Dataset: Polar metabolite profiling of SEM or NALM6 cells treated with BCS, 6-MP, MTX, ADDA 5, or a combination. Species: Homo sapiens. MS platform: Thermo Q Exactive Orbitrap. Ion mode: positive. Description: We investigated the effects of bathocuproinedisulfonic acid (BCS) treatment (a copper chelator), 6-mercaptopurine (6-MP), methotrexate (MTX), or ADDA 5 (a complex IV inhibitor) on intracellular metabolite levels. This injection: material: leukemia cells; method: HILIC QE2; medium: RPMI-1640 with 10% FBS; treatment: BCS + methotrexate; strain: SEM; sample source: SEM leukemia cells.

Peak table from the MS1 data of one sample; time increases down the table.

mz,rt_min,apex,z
248.931,18.67,3.3e5,-
500.330,18.67,3.3e5,-
465.886,18.67,3.2e5,-
792.294,18.67,2.6e5,-
75.200,18.67,2.5e5,-
562.330,18.67,2.3e5,-
85.219,18.67,2.2e5,-
527.886,18.67,2.2e5,-
133.079,18.67,2.1e5,-
112.112,18.67,1.9e5,-
833.784,18.69,1.3e6,1
853.792,18.69,1.1e6,-
643.838,18.69,1.1e6,-
855.764,18.69,8.3e5,-
398.840,18.69,7.5e5,-
425.867,18.69,7.4e5,-
571.850,18.69,6.9e5,-
477.846,18.69,6.4e5,-
572.821,18.69,5.9e5,-
526.831,18.69,5.6e5,-
422.885,18.69,5.2e5,-
674.836,18.69,5.2e5,-
888.739,18.69,4.8e5,-
862.810,18.69,4.7e5,-
128.936,18.69,4.4e5,-
657.303,18.69,3.7e5,2
426.868,18.69,3.6e5,-
803.285,18.69,3.5e5,-
717.831,18.69,3.4e5,-
730.294,18.69,3.2e5,-
488.869,18.69,3.0e5,-
604.322,18.69,2.9e5,2
772.284,18.69,2.5e5,-
298.922,18.69,2.5e5,-
408.869,18.69,2.2e5,-
79.647,18.69,1.4e5,-
875.775,18.72,1.4e6,-
954.684,18.72,1.3e6,-
950.738,18.72,1.3e6,1
234.930,18.72,1.1e6,-
959.756,18.72,1.1e6,-
848.719,18.72,1.0e6,-
292.876,18.72,9.9e5,-
234.908,18.72,9.1e5,-
340.903,18.72,8.9e5,-
709.783,18.72,8.1e5,-
976.666,18.72,7.9e5,-
128.945,18.72,7.7e5,-
340.860,18.72,7.3e5,-
128.964,18.72,6.2e5,-
274.935,18.72,5.1e5,-
73.196,18.72,5.0e5,-
519.822,18.72,4.4e5,-
646.311,18.72,3.8e5,-
624.330,18.72,3.6e5,2
770.311,18.72,3.4e5,-
213.146,18.72,3.3e5,-
845.274,18.72,3.3e5,-
466.856,18.72,3.3e5,-
593.331,18.72,3.2e5,-
708.312,18.72,3.2e5,2
340.854,18.72,3.0e5,-
647.782,18.72,2.9e5,-
907.275,18.72,2.9e5,2
80.085,18.72,1.7e5,-
870.702,18.74,1.3e6,-
687.801,18.74,1.3e6,-
645.810,18.74,1.2e6,-
667.792,18.74,1.2e6,-
583.810,18.74,1.2e6,-
917.766,18.74,1.2e6,-
895.785,18.74,1.2e6,-
886.764,18.74,1.2e6,-
771.783,18.74,1.1e6,-
727.820,18.74,1.1e6,-
678.768,18.74,1.1e6,-
625.802,18.74,1.0e6,-
802.783,18.74,8.9e5,-
610.864,18.74,7.5e5,-
731.753,18.74,6.9e5,-
979.766,18.74,6.6e5,-
824.765,18.74,6.4e5,-
689.773,18.74,5.8e5,-
919.738,18.74,5.6e5,-
762.764,18.74,5.4e5,-
358.918,18.74,5.3e5,-
169.980,18.74,5.2e5,-
438.833,18.74,5.1e5,-
356.913,18.74,4.9e5,-
504.805,18.74,4.6e5,-
170.950,18.74,4.3e5,-
926.783,18.74,4.0e5,-
544.798,18.74,3.5e5,-
250.949,18.74,3.5e5,-
946.792,18.74,3.5e5,-
961.728,18.74,3.3e5,-
697.321,18.74,3.2e5,-
739.312,18.74,3.1e5,-
606.294,18.74,3.1e5,-
193.131,18.74,3.0e5,-
